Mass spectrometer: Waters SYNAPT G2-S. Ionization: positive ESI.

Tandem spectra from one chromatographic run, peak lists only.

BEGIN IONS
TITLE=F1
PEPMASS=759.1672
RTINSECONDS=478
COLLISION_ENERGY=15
129.1033 68
136.0639 55
268.1641 50
607.8159 100
661.5540 45
711.3239 80
721.3359 47
741.3197 48
743.7022 46
759.1710 60
END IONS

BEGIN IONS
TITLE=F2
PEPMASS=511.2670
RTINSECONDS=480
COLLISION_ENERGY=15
129.1022 31
166.0622 33
170.0406 54
206.0948 37
254.1481 31
285.0803 31
362.4437 41
440.7238 33
465.2351 36
511.2678 100
END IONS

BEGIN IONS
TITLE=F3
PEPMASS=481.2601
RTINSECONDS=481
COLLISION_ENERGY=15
110.0727 1
129.1038 1
481.2596 100
END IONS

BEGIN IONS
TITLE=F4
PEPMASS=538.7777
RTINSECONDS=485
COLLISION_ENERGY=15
110.0712 100
112.0903 70
129.1031 81
132.0791 61
169.1342 73
197.1298 61
279.2888 49
465.2678 55
499.2749 60
500.3008 60
END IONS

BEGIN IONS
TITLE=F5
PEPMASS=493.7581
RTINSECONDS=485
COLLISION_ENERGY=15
110.0720 100
120.0828 92
126.0545 54
129.1037 97
180.9011 53
211.0620 56
223.0093 52
372.1945 53
386.2250 74
492.1801 59
END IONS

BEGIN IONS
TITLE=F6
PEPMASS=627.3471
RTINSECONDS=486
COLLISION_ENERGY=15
129.1017 45
195.1157 31
270.1441 30
515.7747 31
564.8067 32
604.7602 74
605.2596 49
605.3237 32
618.2916 31
627.3526 100
END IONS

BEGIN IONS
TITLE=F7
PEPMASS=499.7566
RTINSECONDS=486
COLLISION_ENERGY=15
110.0720 100
120.0807 57
129.0999 49
129.1049 33
136.0622 31
136.0748 50
155.0844 32
223.1448 43
478.7500 31
497.8783 35
END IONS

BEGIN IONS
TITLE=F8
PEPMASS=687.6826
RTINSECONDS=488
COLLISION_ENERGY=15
129.1029 100
240.0972 37
242.1854 34
385.2536 34
497.2209 30
536.2415 33
552.9005 40
675.6640 32
682.6877 38
687.6809 68
END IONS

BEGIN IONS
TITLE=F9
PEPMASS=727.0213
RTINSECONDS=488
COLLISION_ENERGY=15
120.0818 72
230.1142 83
344.1077 86
472.1714 100
543.2004 95
659.2903 77
683.7390 76
695.3276 79
705.2939 76
708.8082 78
END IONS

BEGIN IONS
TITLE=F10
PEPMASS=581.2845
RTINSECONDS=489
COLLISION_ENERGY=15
110.0729 74
124.0764 47
129.1009 100
141.1026 59
155.0830 75
409.2798 46
469.7104 53
532.7772 49
532.8215 54
560.2918 57
END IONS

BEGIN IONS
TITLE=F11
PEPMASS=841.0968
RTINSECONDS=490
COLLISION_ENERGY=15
172.1089 66
417.2156 100
417.2253 58
699.3491 79
792.4194 85
792.4321 71
824.4440 98
824.4570 59
831.3967 79
837.9227 65
END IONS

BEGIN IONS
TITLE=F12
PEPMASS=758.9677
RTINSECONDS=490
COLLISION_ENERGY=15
159.0749 100
673.0233 54
676.4722 52
717.3696 79
725.3402 59
731.3781 64
733.9501 55
742.3826 71
757.2948 80
757.3356 63
END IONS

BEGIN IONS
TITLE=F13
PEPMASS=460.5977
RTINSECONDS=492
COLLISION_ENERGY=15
110.0719 100
123.0806 87
218.0343 50
224.1747 48
252.0690 48
256.0911 51
299.0664 56
430.1952 50
455.2353 50
458.2769 54
END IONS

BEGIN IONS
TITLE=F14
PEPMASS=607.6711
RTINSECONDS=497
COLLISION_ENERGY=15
120.0787 63
129.1008 100
169.1008 55
401.1886 50
465.3168 54
514.2509 52
539.5171 53
562.7855 63
570.5598 54
576.5514 62
END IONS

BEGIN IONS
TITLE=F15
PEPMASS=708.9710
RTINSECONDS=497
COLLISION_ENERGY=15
129.1013 100
136.0777 68
355.1688 67
628.2657 73
640.9847 97
657.0591 72
662.1555 71
693.3449 84
693.8456 82
696.3522 87
END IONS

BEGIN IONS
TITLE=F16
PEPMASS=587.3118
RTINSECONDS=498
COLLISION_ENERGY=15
110.0724 65
129.1039 69
195.0785 71
423.7508 63
480.7416 56
537.7394 78
564.9290 64
576.2888 73
578.6841 100
587.3188 78
END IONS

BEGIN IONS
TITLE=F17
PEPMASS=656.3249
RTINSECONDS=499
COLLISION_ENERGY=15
123.0445 70
155.0790 88
191.0781 69
544.2922 96
570.2543 85
582.1945 68
624.3626 83
635.2380 80
654.3167 97
656.3228 100
END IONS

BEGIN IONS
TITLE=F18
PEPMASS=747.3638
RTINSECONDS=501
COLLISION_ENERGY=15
129.1033 60
244.1302 76
628.3333 69
676.1840 59
699.3365 63
721.3105 71
736.0897 55
738.3054 59
741.3171 58
747.3649 100
END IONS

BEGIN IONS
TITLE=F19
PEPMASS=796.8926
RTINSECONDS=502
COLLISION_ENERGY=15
120.0820 12
129.1028 17
365.4239 9
505.2686 9
741.8286 9
747.5694 9
763.0723 9
792.4865 9
793.0462 9
796.9016 100
END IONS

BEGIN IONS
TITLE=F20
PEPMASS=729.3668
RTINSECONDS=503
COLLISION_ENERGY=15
129.1019 100
157.0623 96
262.1154 53
691.3204 53
694.0323 65
697.0212 57
707.4869 79
716.1519 65
724.6635 55
729.3754 76
END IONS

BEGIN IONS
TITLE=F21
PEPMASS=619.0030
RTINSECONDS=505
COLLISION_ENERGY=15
102.0543 12
110.0719 9
114.0569 16
129.1033 14
414.1818 9
532.9689 10
572.7892 12
602.2916 12
611.2988 10
619.0009 100
END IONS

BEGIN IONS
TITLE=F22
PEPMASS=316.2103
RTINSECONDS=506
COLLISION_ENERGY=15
144.1026 65
146.0585 57
157.9909 70
169.0851 51
173.0293 46
209.1130 49
231.1218 57
257.1392 49
301.0220 64
316.2117 100
END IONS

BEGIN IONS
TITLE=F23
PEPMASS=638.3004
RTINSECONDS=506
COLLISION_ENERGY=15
110.0715 100
120.0811 69
471.2288 45
540.0031 55
562.2936 67
588.5197 46
626.3031 75
628.8080 45
635.0652 69
635.8189 44
END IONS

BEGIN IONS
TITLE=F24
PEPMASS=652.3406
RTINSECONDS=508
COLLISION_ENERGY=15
110.0713 51
129.1021 78
136.0745 59
183.0752 54
300.1463 67
569.2907 55
606.1209 82
635.2746 51
640.9526 100
641.5707 54
END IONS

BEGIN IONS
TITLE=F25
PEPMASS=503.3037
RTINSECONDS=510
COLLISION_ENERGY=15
101.0728 54
129.1031 100
236.1156 60
253.0551 61
255.0647 64
281.9337 65
329.1237 54
444.7954 61
472.5404 50
472.7838 48
END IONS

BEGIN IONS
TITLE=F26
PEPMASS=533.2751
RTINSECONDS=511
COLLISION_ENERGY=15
110.0715 54
120.0799 80
129.1029 100
196.1155 59
203.0912 70
476.2903 58
494.9888 77
507.7483 65
521.6013 94
531.6057 95
END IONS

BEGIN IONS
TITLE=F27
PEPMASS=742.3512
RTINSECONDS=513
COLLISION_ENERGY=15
183.1465 59
231.1272 65
655.9739 100
665.3270 55
688.3244 58
706.6990 59
708.3647 90
713.3242 85
716.6693 66
742.3535 97
END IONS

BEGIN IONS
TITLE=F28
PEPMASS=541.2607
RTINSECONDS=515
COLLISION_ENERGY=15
183.1221 76
183.1492 93
187.1051 93
195.0852 73
238.1185 63
266.1218 61
324.9792 68
462.0009 100
517.9596 88
536.2932 64
END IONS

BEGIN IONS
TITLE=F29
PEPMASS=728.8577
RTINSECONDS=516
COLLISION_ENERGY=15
129.0659 68
590.2605 100
625.5677 77
631.8959 76
659.3036 71
665.9767 82
715.3508 83
721.8548 80
727.3571 87
728.8571 75
END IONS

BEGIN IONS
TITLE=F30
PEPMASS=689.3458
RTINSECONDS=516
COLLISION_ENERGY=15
110.0718 42
120.0796 84
136.0759 72
141.1023 53
155.0806 50
336.1664 40
661.3334 44
681.6486 40
683.6929 55
689.3521 100
END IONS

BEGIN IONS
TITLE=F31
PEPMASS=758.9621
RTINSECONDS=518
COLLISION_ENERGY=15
129.1018 100
227.0662 90
327.6813 83
639.2115 80
666.3610 75
721.6894 84
726.2857 86
745.3547 74
754.8692 91
755.8023 74
END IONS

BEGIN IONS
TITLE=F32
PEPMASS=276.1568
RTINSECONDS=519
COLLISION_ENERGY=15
107.0481 6
129.0706 5
159.0482 6
171.0397 7
173.0528 10
189.0692 8
201.0466 100
202.0486 8
247.0719 10
263.0726 8
END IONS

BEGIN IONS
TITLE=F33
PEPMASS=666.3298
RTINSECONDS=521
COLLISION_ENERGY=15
120.0823 76
129.1064 18
629.7701 15
636.9870 14
660.6453 16
660.6567 48
660.9834 88
661.2933 16
661.3219 92
666.3373 100
END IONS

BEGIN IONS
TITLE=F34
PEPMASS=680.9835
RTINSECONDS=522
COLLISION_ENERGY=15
129.1040 35
638.6247 20
645.6064 17
648.2926 29
658.8261 23
665.9610 20
666.3060 44
667.5595 23
677.7115 19
680.9912 100
END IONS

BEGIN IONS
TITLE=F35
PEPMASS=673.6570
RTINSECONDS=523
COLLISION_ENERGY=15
120.0809 61
195.0777 64
589.2593 65
606.2957 90
618.9824 66
658.2925 62
658.9708 61
660.8320 100
668.3209 65
673.6597 94
END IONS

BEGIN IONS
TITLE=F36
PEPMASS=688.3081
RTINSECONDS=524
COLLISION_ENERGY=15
110.0709 69
120.0803 100
129.1033 43
415.2538 38
452.2375 47
465.1927 40
669.3527 50
670.2390 60
684.3495 44
688.3124 54
END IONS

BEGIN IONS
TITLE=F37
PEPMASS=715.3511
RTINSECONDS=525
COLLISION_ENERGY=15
120.0774 44
401.1878 46
587.2635 45
597.5408 44
608.7997 45
631.5464 51
685.6506 44
701.3001 45
709.6549 52
715.3584 100
END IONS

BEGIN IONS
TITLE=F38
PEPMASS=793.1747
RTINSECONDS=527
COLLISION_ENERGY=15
127.0508 57
316.1127 100
717.6057 36
725.8357 38
747.3541 66
756.3151 38
761.8651 36
786.1548 39
788.1055 54
789.4191 52
END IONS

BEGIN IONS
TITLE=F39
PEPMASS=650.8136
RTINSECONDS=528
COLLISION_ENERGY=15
115.0874 59
140.0706 86
185.0915 100
187.1098 65
293.1666 57
346.1261 54
439.0111 75
486.2515 56
580.3063 66
629.3328 91
END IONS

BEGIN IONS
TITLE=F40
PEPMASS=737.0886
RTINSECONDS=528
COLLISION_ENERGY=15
499.7486 77
610.7819 71
648.6236 83
658.2899 87
689.0040 59
707.6863 64
709.5465 71
725.3074 58
732.7025 89
733.6809 100
END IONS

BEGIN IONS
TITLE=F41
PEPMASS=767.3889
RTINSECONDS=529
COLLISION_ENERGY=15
678.3458 28
683.0420 28
703.4778 38
718.3493 29
722.3856 29
727.1105 25
729.5961 32
760.9533 46
763.3785 31
767.3845 100
END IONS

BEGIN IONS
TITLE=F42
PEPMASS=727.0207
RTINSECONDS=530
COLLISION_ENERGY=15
114.0544 88
344.1087 59
415.1414 57
472.1676 100
543.1973 57
620.8438 57
621.3461 68
718.3341 82
720.5721 64
722.8706 91
END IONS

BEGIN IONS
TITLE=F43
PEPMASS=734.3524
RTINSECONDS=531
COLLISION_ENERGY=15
105.0583 12
110.0712 15
129.1022 13
565.2960 13
655.2818 13
658.9877 12
663.7030 15
689.9018 13
730.9958 12
734.3514 100
END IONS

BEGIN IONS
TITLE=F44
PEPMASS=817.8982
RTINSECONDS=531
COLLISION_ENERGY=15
198.0872 62
215.1392 56
661.9653 53
790.3530 59
791.7637 87
795.3528 54
803.3608 61
814.4999 52
817.8947 96
817.9095 100
END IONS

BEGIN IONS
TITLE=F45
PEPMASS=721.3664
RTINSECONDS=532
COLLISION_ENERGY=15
129.1025 49
201.0887 56
575.4127 54
631.8511 60
648.6059 61
660.9842 51
667.3495 50
702.9515 49
707.8291 54
713.6180 100
END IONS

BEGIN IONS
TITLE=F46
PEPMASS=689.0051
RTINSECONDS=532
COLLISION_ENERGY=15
129.1020 100
573.9810 66
579.3093 57
592.8177 77
637.2964 59
644.2802 58
646.2592 62
667.3068 65
684.5831 77
687.3475 76
END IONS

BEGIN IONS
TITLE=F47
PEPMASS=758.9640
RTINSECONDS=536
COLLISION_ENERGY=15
129.1019 100
133.0624 46
227.0647 47
301.1510 34
596.2990 27
700.3461 26
700.9141 29
712.9793 28
747.3144 27
758.9602 56
END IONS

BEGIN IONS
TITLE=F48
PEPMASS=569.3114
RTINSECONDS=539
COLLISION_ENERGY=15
115.0897 2
120.0793 2
129.1006 2
187.0700 2
265.1866 2
523.3047 2
528.2375 2
531.5908 2
535.2166 2
569.3118 100
END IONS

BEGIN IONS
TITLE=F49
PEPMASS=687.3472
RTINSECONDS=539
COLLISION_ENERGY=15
102.0553 5
136.0774 6
146.0650 5
272.1714 6
303.0994 8
385.2581 7
551.5636 12
602.7884 7
614.8228 6
687.3450 100
END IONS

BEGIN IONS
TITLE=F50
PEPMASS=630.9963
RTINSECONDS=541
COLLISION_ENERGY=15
110.0729 46
120.0817 71
330.0717 100
577.0499 30
600.1298 45
606.2864 33
608.8196 29
625.6675 32
630.9947 61
631.0049 45
END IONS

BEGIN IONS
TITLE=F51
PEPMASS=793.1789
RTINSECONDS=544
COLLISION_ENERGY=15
169.0975 52
185.0926 42
586.2394 100
702.0112 45
704.3167 48
729.6478 45
731.8868 44
781.3428 45
784.0587 42
788.3693 46
END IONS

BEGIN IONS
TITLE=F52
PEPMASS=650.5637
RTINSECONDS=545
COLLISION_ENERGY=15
129.1040 48
203.1033 100
346.1214 63
478.1716 65
610.9567 44
618.8218 39
631.3076 38
637.5996 39
643.3060 42
645.9823 44
END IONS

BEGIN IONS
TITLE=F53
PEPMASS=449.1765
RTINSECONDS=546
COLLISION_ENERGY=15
120.0792 5
120.0844 7
123.0465 4
152.0360 4
271.1276 6
280.1630 3
289.1398 100
290.1398 9
290.1484 8
449.1748 9
END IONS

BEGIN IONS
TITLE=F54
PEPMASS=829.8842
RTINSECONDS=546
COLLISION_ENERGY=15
110.0711 81
483.0635 74
555.8163 73
676.0112 100
755.3770 96
758.8344 85
764.6585 92
783.8036 71
796.3969 76
815.8442 93
END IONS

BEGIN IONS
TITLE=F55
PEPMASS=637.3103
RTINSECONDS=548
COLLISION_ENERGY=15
116.0726 34
129.1013 56
157.0993 34
213.0866 42
226.1186 37
560.2865 44
604.7416 32
631.9730 33
637.3029 74
637.3171 100
END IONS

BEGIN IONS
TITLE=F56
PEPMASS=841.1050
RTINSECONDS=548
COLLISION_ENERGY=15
129.1026 60
283.1384 73
299.1667 51
417.2129 100
592.3091 53
699.2559 63
785.7021 52
785.8259 63
834.3998 71
836.4462 66
END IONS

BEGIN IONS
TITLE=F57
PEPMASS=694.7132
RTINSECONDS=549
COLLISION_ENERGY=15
110.0727 65
195.0773 59
327.1640 67
517.4868 56
624.2996 100
629.9875 65
659.3212 54
661.7078 68
680.3713 79
694.7100 60
END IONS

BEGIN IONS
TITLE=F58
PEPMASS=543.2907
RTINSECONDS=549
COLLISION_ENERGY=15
110.0732 62
120.0825 100
129.1025 96
130.0495 63
410.2277 53
513.2444 53
518.2035 54
523.4375 59
539.0050 53
543.2969 52
END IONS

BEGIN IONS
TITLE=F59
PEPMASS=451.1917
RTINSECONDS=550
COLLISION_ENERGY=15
120.0821 39
149.0583 27
207.1102 18
229.0907 21
245.0750 20
248.1216 18
275.0896 19
391.1630 18
412.1711 18
451.1890 100
END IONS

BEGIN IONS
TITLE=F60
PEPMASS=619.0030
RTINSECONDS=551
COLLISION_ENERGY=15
110.0737 7
130.0503 7
406.2531 8
443.1304 100
444.1391 12
506.2608 7
569.3163 6
576.9631 6
614.6067 7
619.0032 50
END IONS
